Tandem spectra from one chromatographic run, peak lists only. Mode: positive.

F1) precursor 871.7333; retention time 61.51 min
853.9124:10
813.7186:54
812.7014:47
811.7928:5
689.7366:6
688.6674:10
686.7590:100

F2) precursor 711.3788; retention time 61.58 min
694.2560:97
692.8976:10
655.5805:12
587.6486:9
586.6538:4
580.7859:5
565.7218:14
340.0510:28
337.3342:100
319.3480:23

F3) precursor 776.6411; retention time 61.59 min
652.5992:21
186.0771:8
185.0765:24
184.0730:100

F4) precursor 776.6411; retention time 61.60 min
652.6858:100
185.0753:14
184.0966:54

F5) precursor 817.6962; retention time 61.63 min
799.7184:10
632.6105:9
186.0289:11
185.0257:24
184.0689:100

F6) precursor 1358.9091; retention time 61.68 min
1341.9597:7
1340.8318:9
1338.9882:5
1285.1128:6
1176.5865:18
1156.8701:8
1030.2729:7
994.8632:12
814.8176:14
790.5001:8
775.7712:74
774.6436:100
763.8087:8
762.7341:9
750.5474:10
747.5605:5
625.7375:5
506.9788:5

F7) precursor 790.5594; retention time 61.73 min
606.6257:58
605.6958:8
185.0621:12
184.0504:100

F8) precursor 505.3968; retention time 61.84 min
488.6526:8
487.5956:100
447.4373:9
309.3282:4
281.3066:5
235.2726:6
151.1335:18
137.1290:7
125.1463:6

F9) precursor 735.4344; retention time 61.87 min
718.3091:51
594.7690:4
379.3840:100
361.3878:31
322.0376:24
184.0710:15

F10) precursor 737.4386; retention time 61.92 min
720.2542:100
718.8064:10
613.6671:20
612.6227:5
591.6043:15
381.3701:58
380.3858:39
379.3490:79
363.3561:16
362.4027:14
361.3505:31
323.9645:21
322.9445:10
321.9858:18
184.0243:8

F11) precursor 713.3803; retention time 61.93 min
696.4460:100
695.7424:73
694.7311:20
677.8838:12
676.8555:15
475.3110:11
468.5068:12
467.4440:15
454.3890:14
440.4636:18
439.3956:18
342.0004:24
340.2096:12
339.4157:43
338.3715:34
337.3556:90
319.3353:20
266.2996:13

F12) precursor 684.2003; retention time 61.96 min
475.0027:6
429.0876:29
418.9948:5
400.9839:17
359.0279:77
355.0695:58
341.0171:100
299.0612:13
285.0092:21
281.0506:19
266.9986:10
239.0946:14
225.0426:26
223.0633:7
221.0840:45
207.0321:10
149.0446:29
147.0654:9

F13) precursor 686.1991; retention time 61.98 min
431.0863:36
402.9821:22
361.0255:76
360.0279:42
359.0278:77
357.0667:62
356.0704:32
355.0695:51
343.0147:100
342.0176:48
341.0171:95
285.0089:24
281.0507:22
239.0945:18
225.0428:46
223.0792:23
221.0839:70
149.0446:58

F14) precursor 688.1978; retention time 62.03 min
433.0844:27
431.0864:33
363.0234:26
362.0259:29
361.0254:65
360.0288:23
359.0625:25
358.0672:23
357.0675:60
345.0128:37
344.0156:40
343.0149:100
342.0171:39
341.0161:30
283.2628:27
223.0803:31
221.0841:38
149.0446:39

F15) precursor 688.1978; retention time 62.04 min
671.6844:30
670.9268:10
433.1239:88
432.1484:61
431.1677:100
430.1734:27
429.1173:15
359.0677:12
358.1197:9
357.1184:22
356.1952:8
355.1207:6
345.0432:6
343.0906:15
342.1217:6
311.3220:21
283.2917:33
255.2731:14

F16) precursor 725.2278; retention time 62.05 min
708.4258:40
707.6376:83
706.6891:26
669.5342:45
668.5186:14
666.6291:16
578.6061:11
577.5814:13
451.3997:8
426.4252:6
365.3080:52
364.2308:100
362.3298:14
361.2797:23
351.2829:21
349.4063:8
340.0925:7
333.4089:11

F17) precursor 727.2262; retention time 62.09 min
710.7000:17
709.7017:100
708.9418:22
684.7170:24
671.6528:27
670.7180:22
669.7824:18
667.6293:13
625.6487:19
596.8222:24
586.6767:15
475.3935:60
454.5329:18
419.3862:35
388.3694:21
364.3249:35
363.3843:20
281.3065:14

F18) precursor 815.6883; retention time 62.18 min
797.7065:26
630.7089:10
186.0517:8
185.0631:25
184.0481:100

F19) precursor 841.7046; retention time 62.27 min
823.7709:38
783.8105:6
782.6609:5
656.6477:88
655.6711:8
186.0130:6
185.1272:21
184.0351:100

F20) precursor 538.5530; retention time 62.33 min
538.5459:100
520.5432:47
464.5158:6
323.3301:5
300.3263:12
282.3166:8
281.0508:7
272.2952:13
272.2597:4
267.2676:79
254.2838:12
239.2366:92
183.1749:9
167.1431:5
123.1169:5
97.1016:4
95.0850:5

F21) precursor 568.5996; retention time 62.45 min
551.6683:5
550.6624:11
328.3889:6
312.3615:5
311.3535:6
301.3409:12
300.3645:100
268.3240:11
267.3135:9

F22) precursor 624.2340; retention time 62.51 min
369.1212:11
355.0696:8
299.0611:21
295.1025:37
281.0505:30
239.0945:33
225.0426:55
221.0840:100
207.0320:20
167.0551:4
149.0446:37
147.0654:11

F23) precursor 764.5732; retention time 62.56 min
747.7395:15
746.7274:8
729.7050:11
579.5790:34
575.5598:44
493.4967:5
491.3993:100
467.4083:56
465.4594:5
256.2201:7
255.2451:12
185.0655:9
184.0618:37

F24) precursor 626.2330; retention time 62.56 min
301.0583:14
299.0612:14
297.1000:22
296.1034:12
295.1026:25
283.0478:19
281.0505:22
241.0911:13
239.0945:32
227.0388:23
226.0425:16
225.0426:59
223.0806:39
222.0846:27
221.0840:100
207.0321:23
149.0446:46
147.0654:13

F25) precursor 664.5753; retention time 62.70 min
647.6284:39
646.7419:10
629.6086:8
609.1760:6
608.4504:100
607.6197:15
552.3939:12
343.3152:10
342.3381:16
341.3235:9

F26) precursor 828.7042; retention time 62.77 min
810.8129:24
687.7333:14
643.6583:5
185.0575:16
184.0977:100

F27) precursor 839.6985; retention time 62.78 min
821.8153:29
780.6879:20
779.7144:5
698.8185:6
654.6739:29
469.5736:15
468.5446:9
184.0525:100

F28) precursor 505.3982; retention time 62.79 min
488.4975:12
487.5430:100
469.5348:7
449.4088:7
421.4298:8
393.3733:4
379.4170:5
193.1365:7
179.2266:7
151.1754:9
137.1366:7
125.1607:5
123.0871:7
109.1357:7

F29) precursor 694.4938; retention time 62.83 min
682.0628:20
666.3231:21
634.6830:39
620.6575:43
437.9662:21
431.7033:20
408.2733:19
356.3883:87
341.3025:25
339.3118:22
327.0284:19
323.3298:77
311.2941:81
309.2774:52
255.1569:41
197.0961:19
185.0763:23
184.0731:100

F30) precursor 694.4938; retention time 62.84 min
677.6421:58
676.7037:100
675.8258:11
659.7861:32
658.6897:9
649.7209:9
638.6297:9
636.7095:14
634.7796:13
631.7831:12
617.8065:7
607.5517:6
409.2902:6
356.4011:10
353.2520:8
323.3399:8
309.3511:11
255.2672:6

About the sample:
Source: Homo sapiens
Instrument: LTQ Orbitrap Velos
Material: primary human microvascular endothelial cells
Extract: MPLEx chloroform phase (lipids)
Method: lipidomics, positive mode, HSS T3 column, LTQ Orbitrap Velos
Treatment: icMERS-CoV infection
Time: 0 h
Project: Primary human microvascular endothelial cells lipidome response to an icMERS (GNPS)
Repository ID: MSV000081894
